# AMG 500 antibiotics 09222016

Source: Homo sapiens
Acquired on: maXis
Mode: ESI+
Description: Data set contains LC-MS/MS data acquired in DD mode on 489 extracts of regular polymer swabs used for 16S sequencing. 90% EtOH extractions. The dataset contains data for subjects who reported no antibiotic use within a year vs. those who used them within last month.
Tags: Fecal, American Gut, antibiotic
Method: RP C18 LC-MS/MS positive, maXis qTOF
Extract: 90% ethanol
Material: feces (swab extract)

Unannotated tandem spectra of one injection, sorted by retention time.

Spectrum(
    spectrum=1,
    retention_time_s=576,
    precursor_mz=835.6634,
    peak_mz=np.array([81.0311,169.0582,273.1896,283.2650,310.2778,311.3005,312.3065,313.3055,490.7337,696.2058,719.4601,831.6371,831.7173,832.5871,832.7126,832.8142,833.5519,833.6382,833.7272,833.7827,834.1127,835.6641]),
    h=np.array([0.02,0.02,0.02,0.02,0.03,0.04,0.03,0.02,0.02,0.02,0.02,0.02,0.02,0.02,0.12,0.02,0.02,0.20,0.12,0.03,0.02,1.00])
)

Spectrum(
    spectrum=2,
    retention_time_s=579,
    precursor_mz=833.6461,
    peak_mz=np.array([123.1124,151.1455,283.2608,307.2712,309.2784,310.2822,311.3059,351.2966,621.4331,688.4882,762.5566,774.7040,800.8234,808.0983,829.0935,829.6355,830.0927,830.5795,830.7087,831.1883,831.7289,833.6489]),
    h=np.array([0.01,0.01,0.02,0.02,0.05,0.03,0.01,0.01,0.01,0.01,0.01,0.01,0.01,0.01,0.01,0.01,0.02,0.02,0.05,0.01,0.01,1.00])
)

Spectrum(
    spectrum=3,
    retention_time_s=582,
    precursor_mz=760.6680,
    peak_mz=np.array([81.0688,83.0881,85.0997,91.0620,95.0883,157.1632,255.2397,283.2632,284.2642,309.2699,311.2931,312.2968,332.1664,358.3463,434.2934,509.3946,543.3760,543.8970,705.4617,723.1555,724.2947,760.6724]),
    h=np.array([0.09,0.04,0.04,0.05,0.06,0.05,0.04,1.00,0.06,0.05,0.77,0.06,0.05,0.05,0.06,0.03,0.03,0.05,0.04,0.05,0.04,0.49])
)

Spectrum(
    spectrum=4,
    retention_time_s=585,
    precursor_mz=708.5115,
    peak_mz=np.array([153.0743,251.0484,327.0773,328.0854,383.1480,384.1448,439.2079,495.2635,496.2759,551.3282,552.3400,582.3842,607.3884,608.3860,663.4512,663.9214,664.4532,665.4541,708.5064]),
    h=np.array([0.03,0.14,0.16,0.03,0.07,0.05,0.32,0.57,0.19,0.16,0.08,0.04,0.15,0.11,1.00,0.03,0.43,0.10,0.11])
)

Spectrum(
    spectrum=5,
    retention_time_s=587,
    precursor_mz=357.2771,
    peak_mz=np.array([81.0726,109.1016,122.1031,129.0713,131.0811,133.1021,145.1010,147.1100,148.1169,161.1324,173.0939,173.1390,202.1722,211.1462,213.1626,215.1804,243.2139,247.1685,261.1854,262.1856,357.2805]),
    h=np.array([0.11,0.09,0.09,0.08,0.08,0.06,0.13,0.08,0.09,0.06,0.09,0.10,0.10,0.07,0.07,0.10,0.10,0.08,0.06,0.06,1.00])
)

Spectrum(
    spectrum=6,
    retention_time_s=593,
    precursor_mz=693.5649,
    peak_mz=np.array([117.0898,283.2640,309.2870,313.2733,337.3120,378.2961,383.2256,406.8074,495.8897,511.0748,573.5298,652.5385,671.8148,690.1938,690.4130,690.4607,691.0895,691.4587,691.5657,691.6362,691.9340,693.5642]),
    h=np.array([0.03,0.05,0.04,0.02,0.03,0.03,0.02,0.02,0.02,0.02,0.02,0.02,0.02,0.02,0.02,0.02,0.02,0.07,0.03,0.02,0.02,1.00])
)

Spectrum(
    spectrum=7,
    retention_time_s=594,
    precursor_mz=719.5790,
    peak_mz=np.array([115.1103,117.0914,165.0923,175.1361,212.2404,227.2011,283.2670,283.3038,284.2682,297.2867,311.2957,312.3003,427.8113,565.4106,648.1138,679.4609,694.0257,698.6160,716.5482,716.6788,717.5604,719.5817]),
    h=np.array([0.02,0.03,0.02,0.02,0.02,0.01,0.04,0.02,0.01,0.02,0.07,0.02,0.02,0.02,0.02,0.01,0.02,0.02,0.02,0.01,0.02,1.00])
)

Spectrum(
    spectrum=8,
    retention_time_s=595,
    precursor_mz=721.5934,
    peak_mz=np.array([117.0872,309.2799,719.4615,719.5797,721.5950]),
    h=np.array([0.04,0.05,0.03,0.97,1.00])
)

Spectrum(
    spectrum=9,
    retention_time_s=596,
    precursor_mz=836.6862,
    peak_mz=np.array([176.1339,227.2009,255.2343,256.2356,257.2435,283.2641,284.2660,297.2814,311.2981,312.3062,585.4105,834.6942,836.6810]),
    h=np.array([0.04,0.13,0.70,0.08,0.05,1.00,0.20,0.16,0.08,0.09,0.03,0.11,0.49])
)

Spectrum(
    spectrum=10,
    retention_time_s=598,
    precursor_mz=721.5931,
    peak_mz=np.array([87.0438,108.0779,117.0933,122.0953,157.1261,175.1306,301.2120,308.2920,309.2800,310.3029,311.2955,383.1364,409.0322,424.4095,437.3200,465.3214,566.3115,581.3944,642.4395,719.5038,719.5814,721.5969]),
    h=np.array([0.01,0.01,0.01,0.01,0.01,0.01,0.01,0.01,0.02,0.01,0.01,0.01,0.01,0.01,0.01,0.01,0.01,0.01,0.01,0.02,0.15,1.00])
)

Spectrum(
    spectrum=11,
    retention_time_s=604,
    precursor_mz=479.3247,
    peak_mz=np.array([98.9626,98.9834,103.9917,107.9642,116.9916,124.0873,124.9395,128.9837,145.0296,158.9650,165.9557,209.1421,233.1368,267.1708,268.8256,276.8534,311.1325,327.2978,434.2420,456.8230,477.2780,479.3230]),
    h=np.array([0.02,0.58,0.02,0.02,0.06,0.02,0.09,0.02,0.02,0.02,0.02,0.02,0.02,0.02,0.02,0.02,0.04,0.02,0.03,0.03,0.04,1.00])
)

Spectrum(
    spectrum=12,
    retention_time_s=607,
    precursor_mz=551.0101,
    peak_mz=np.array([95.0088,115.9641,133.9734,151.9804,175.9884,212.9202,232.9295,245.9377,247.9355,286.8796,424.9838,471.9890,472.9865,480.9846,482.4886,497.4755,527.0067,527.9966,528.4958,528.9968,537.0004,538.4966]),
    h=np.array([0.40,0.59,1.00,0.21,0.21,0.20,0.18,0.19,0.23,0.24,0.20,0.64,0.20,0.42,0.18,0.24,0.19,0.77,0.37,0.24,0.74,0.20])
)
